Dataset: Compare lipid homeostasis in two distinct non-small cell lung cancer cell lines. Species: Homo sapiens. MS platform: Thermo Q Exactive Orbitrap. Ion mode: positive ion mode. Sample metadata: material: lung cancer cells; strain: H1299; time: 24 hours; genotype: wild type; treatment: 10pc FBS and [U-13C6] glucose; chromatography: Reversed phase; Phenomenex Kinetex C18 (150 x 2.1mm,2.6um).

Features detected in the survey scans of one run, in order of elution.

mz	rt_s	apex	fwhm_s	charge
1510.1828	782	6.0e5	5	1
744.9947	782	5.1e5	4	2
684.5910	782	5.0e5	4	1
1493.1255	783	5.7e5	6	1
1490.1159	783	4.3e5	5	1
506.4924	783	4.2e5	4	-
1498.1426	783	4.0e5	6	1
1496.1353	783	4.0e5	4	-
839.5865	783	3.6e5	6	-
789.6719	784	3.2e6	6	1
783.5590	784	2.2e6	3	1
791.5866	784	1.0e6	4	-
797.6054	784	5.0e5	3	-
714.5876	784	4.5e5	9	-
827.6125	784	4.2e5	9	-
832.5647	784	4.0e5	4	-
801.6200	784	3.1e5	4	-
781.5544	784	2.1e6	12	-
1532.1848	784	1.9e6	6	1
793.5929	784	1.5e6	4	1
792.5893	784	1.1e6	4	-
1503.1596	784	8.7e5	5	-
1263.8299	784	6.4e5	7	1
1512.1896	784	6.3e5	5	1
803.6271	784	4.9e5	5	1
807.6403	784	4.3e5	3	-
793.6855	784	4.3e5	5	-
720.6068	784	4.1e5	4	-
1586.2053	784	3.9e5	4	-
825.6012	784	3.6e5	2	-
747.0020	784	3.5e5	5	-
1468.9160	784	3.5e5	5	-
896.6759	784	3.4e5	6	-
1495.1336	784	3.4e5	4	-
831.6240	784	3.1e5	10	-
1519.1410	785	1.6e6	8	1
890.6549	785	1.0e6	5	1
789.5800	785	9.9e5	5	-
788.5762	785	9.0e5	4	-
1517.1341	785	8.7e5	9	1
902.6962	785	5.2e5	6	1
828.6151	785	4.4e5	8	-
619.5655	785	3.5e5	8	-
796.5237	785	3.3e5	10	-
828.5504	785	1.3e6	7	-
988.7884	785	5.9e5	6	1
1575.1675	785	5.4e5	9	1
1570.1531	785	5.0e5	7	-
1572.1596	785	4.9e5	8	1
978.7543	785	3.6e5	5	-
725.5522	786	2.4e6	6	-
1531.1816	786	1.8e6	5	-
972.7331	786	1.0e6	6	1
1580.1843	786	7.5e5	8	1
984.7749	786	7.4e5	4	1
831.5611	786	7.2e5	5	-
1587.2088	786	3.9e5	6	1
730.5692	787	2.7e6	6	-
731.5725	787	2.3e6	7	1
738.5950	787	4.6e5	4	-
786.5034	787	4.0e5	3	-
733.5959	787	3.2e6	6	-
724.5489	787	3.1e6	6	-
726.5733	787	1.4e6	7	-
774.5556	787	1.2e6	5	-
575.5027	787	6.7e5	6	-
828.5738	787	6.6e5	8	1
735.5857	787	5.6e5	4	-
736.5889	787	4.7e5	4	-
1566.2175	787	3.1e5	7	-
730.5872	788	3.1e6	6	-
735.6031	788	2.7e6	5	1
728.5802	788	2.7e6	6	-
775.5595	788	1.6e6	5	1
727.5768	788	1.5e6	6	-
738.5043	788	8.0e5	10	1
739.6166	788	5.0e5	6	-
1603.1910	788	4.0e5	13	-
739.5984	788	4.0e5	3	-
886.6144	788	3.7e5	9	-
732.5925	788	3.1e6	6	-
729.5837	788	2.7e6	5	-
734.6000	788	2.4e6	6	-
777.5647	788	1.9e6	5	1
773.5519	788	1.1e6	4	-
781.5774	788	9.3e5	4	-
1567.1434	788	9.1e5	3	1
772.5492	788	8.0e5	4	-
734.5110	788	7.4e5	5	1
829.5546	788	5.6e5	8	-
1564.1310	788	5.5e5	7	1
887.6170	788	4.8e5	9	-
622.5754	788	4.3e5	6	-
1543.1409	789	1.4e6	5	1
1579.1821	789	7.2e5	8	-
731.5429	789	6.9e5	5	-
704.5904	789	6.7e5	3	-
1574.1660	789	6.3e5	8	-
744.4933	789	6.1e5	6	1
1591.1475	789	4.3e5	7	-
